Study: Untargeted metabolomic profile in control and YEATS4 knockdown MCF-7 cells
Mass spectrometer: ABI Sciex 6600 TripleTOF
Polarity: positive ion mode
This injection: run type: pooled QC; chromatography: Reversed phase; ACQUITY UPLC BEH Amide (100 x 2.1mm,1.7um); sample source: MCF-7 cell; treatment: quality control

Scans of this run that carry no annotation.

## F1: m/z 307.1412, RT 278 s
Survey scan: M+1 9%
[
182.0885 -> 16
165.0595 -> 73
152.0606 -> 8
151.0658 -> 6
147.0475 -> 9
136.0788 -> 100
123.0472 -> 22
119.0504 -> 18
110.0720 -> 7
91.0602 -> 6
]

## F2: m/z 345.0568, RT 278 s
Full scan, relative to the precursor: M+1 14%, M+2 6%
[
345.0612 -> 3
300.0331 -> 15
285.0922 -> 5
181.9861 -> 5
168.0029 -> 6
165.0613 -> 4
163.9761 -> 100
156.0375 -> 4
136.0788 -> 4
56.9646 -> 4
]

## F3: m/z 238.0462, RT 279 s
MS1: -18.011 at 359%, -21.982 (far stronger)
[
156.0392 -> 45
126.0301 -> 14
110.0321 -> 18
94.0003 -> 11
87.0472 -> 7
84.9633 -> 11
83.9765 -> 11
81.9603 -> 7
72.9644 -> 18
56.9656 -> 100
]

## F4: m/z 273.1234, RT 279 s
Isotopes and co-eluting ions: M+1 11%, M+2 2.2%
[
174.0511 -> 14
156.0374 -> 100
139.0125 -> 17
126.0269 -> 38
110.0306 -> 10
93.9976 -> 10
72.9608 -> 21
72.0860 -> 10
56.9656 -> 51
55.0556 -> 7
]

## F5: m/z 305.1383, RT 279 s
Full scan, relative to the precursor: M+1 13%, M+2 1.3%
[
270.0984 -> 61
243.1328 -> 35
232.1174 -> 30
226.1060 -> 35
214.1039 -> 33
199.0936 -> 26
150.0603 -> 100
124.0798 -> 27
112.0908 -> 63
110.0734 -> 62
]

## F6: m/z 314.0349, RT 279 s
[
273.1255 -> 34
270.0938 -> 24
244.1199 -> 18
243.1284 -> 22
232.1174 -> 27
226.1039 -> 39
156.0374 -> 100
150.0620 -> 41
112.0893 -> 20
110.0749 -> 23
]

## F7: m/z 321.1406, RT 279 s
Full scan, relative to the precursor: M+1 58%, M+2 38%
[
273.1209 -> 15
220.0359 -> 100
206.0179 -> 11
204.0438 -> 11
202.0312 -> 11
192.0423 -> 11
176.0480 -> 11
156.0357 -> 26
147.9879 -> 27
98.9751 -> 11
]

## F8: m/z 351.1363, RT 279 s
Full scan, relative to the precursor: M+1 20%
[
238.0494 -> 45
222.0354 -> 30
220.0401 -> 100
206.0138 -> 30
202.0233 -> 60
191.0348 -> 45
174.0251 -> 30
170.0601 -> 30
163.9760 -> 30
147.9913 -> 30
]

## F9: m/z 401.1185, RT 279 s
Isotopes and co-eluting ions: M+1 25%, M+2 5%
[
282.1973 -> 8
238.0472 -> 8
233.1528 -> 13
220.0401 -> 100
202.0233 -> 9
169.1030 -> 74
147.9862 -> 15
141.1048 -> 52
86.0992 -> 16
70.0659 -> 41
]

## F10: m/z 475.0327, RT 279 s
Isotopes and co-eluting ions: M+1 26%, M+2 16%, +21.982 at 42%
[
350.0152 -> 100
346.0511 -> 31
285.0897 -> 19
257.9619 -> 13
224.9980 -> 13
220.0359 -> 19
169.1048 -> 19
163.9742 -> 13
150.9551 -> 13
141.1098 -> 19
]

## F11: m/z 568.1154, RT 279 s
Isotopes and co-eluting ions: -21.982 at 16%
[
467.0833 -> 50
443.0862 -> 75
439.0191 -> 50
387.1452 -> 50
387.0429 -> 75
350.0126 -> 100
346.0432 -> 25
229.8917 -> 25
133.1081 -> 25
63.0905 -> 25
]

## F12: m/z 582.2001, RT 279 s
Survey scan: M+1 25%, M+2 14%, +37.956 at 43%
[
568.1095 -> 36
500.0722 -> 18
453.0876 -> 18
452.0710 -> 18
431.1017 -> 18
424.1501 -> 18
401.1256 -> 100
392.9851 -> 18
204.0679 -> 18
78.9290 -> 9
]
